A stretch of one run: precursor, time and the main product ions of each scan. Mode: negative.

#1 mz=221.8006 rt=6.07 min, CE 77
94.939:8 123.902:100 195.150:7

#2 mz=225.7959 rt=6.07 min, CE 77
123.902:17 125.900:100 127.897:21 157.037:12

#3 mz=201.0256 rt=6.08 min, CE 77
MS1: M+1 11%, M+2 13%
59.014:100 157.036:7 201.026:8

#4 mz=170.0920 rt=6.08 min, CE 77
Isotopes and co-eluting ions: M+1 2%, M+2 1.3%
72.010:39 153.065:100 170.093:47

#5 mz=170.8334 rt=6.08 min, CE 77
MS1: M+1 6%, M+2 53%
82.883:8 86.146:10 87.705:10 152.734:9 170.834:100

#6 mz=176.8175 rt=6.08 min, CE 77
63.842:7 66.240:7 69.359:6 78.919:61 81.245:8 97.269:6 130.110:8 176.817:100

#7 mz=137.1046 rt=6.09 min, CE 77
93.035:4 137.105:100

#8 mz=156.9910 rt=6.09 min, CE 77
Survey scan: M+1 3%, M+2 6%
40.370:5 59.014:100 80.331:6 121.799:5

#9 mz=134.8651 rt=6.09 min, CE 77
41.656:2 44.850:2 45.800:2 47.147:2 114.821:2 127.397:2 134.866:100

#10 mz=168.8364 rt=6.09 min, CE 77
43.824:6 49.202:6 57.726:7 60.793:6 61.921:6 168.836:100

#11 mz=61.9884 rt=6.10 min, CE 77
45.994:7 61.988:100

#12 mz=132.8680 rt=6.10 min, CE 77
40.961:3 42.948:3 59.944:3 114.145:3 132.868:100

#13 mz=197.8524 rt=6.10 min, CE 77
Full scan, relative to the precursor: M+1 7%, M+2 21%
45.994:3 46.928:3 54.002:2 61.988:100

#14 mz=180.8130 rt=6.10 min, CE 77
78.919:13 80.917:51 83.025:21 102.000:5 180.813:100

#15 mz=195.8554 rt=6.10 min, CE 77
44.359:2 45.993:3 51.352:2 57.546:2 58.706:2 61.988:100 111.393:3 175.591:2

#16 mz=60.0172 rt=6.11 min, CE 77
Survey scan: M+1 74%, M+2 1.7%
60.017:100

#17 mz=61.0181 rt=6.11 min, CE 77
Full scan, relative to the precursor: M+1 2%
61.018:100

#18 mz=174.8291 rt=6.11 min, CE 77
40.076:9 42.298:10 68.398:9 79.408:11 150.853:9 152.734:10 174.828:100

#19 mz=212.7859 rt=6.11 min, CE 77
78.919:100 79.894:2 212.786:30

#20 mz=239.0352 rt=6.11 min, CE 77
61.988:100 156.983:5 183.899:6

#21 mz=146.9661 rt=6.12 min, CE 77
45.994:4 61.988:100

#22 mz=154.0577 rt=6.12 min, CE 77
47.999:100 154.058:2

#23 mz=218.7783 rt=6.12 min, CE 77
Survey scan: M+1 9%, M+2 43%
59.014:2 78.919:35 80.917:100 218.778:35

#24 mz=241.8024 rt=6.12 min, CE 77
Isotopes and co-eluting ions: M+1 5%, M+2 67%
61.988:100 241.802:3

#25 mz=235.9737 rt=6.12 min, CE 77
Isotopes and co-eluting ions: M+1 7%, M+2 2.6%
52.903:8 59.014:100 154.058:35 161.953:8 192.113:9

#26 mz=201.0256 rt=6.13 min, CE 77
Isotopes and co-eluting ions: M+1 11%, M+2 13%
59.014:100 61.988:3 157.036:8 201.026:8

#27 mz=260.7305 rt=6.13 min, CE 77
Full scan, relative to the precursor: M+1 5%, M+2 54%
78.919:73 80.917:100 260.731:59

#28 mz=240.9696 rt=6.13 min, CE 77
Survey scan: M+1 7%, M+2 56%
59.014:100 61.989:13 76.953:4 91.009:4 94.976:4 114.124:4

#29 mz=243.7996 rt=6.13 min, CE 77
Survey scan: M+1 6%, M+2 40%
59.014:3 61.988:100 204.109:2 243.800:4

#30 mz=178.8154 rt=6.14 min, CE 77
42.901:3 78.919:25 80.917:29 178.815:100

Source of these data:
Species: Escherichia coli
Acquired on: Thermo Orbitrap Exploris 240
Preparation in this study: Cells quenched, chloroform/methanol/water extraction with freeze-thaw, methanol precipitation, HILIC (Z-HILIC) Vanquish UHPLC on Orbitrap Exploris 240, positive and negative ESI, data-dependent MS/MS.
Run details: treatment: untreated growth control; strain: clinical isolate; material: bacterial cell pellet; time: 4 h
Study: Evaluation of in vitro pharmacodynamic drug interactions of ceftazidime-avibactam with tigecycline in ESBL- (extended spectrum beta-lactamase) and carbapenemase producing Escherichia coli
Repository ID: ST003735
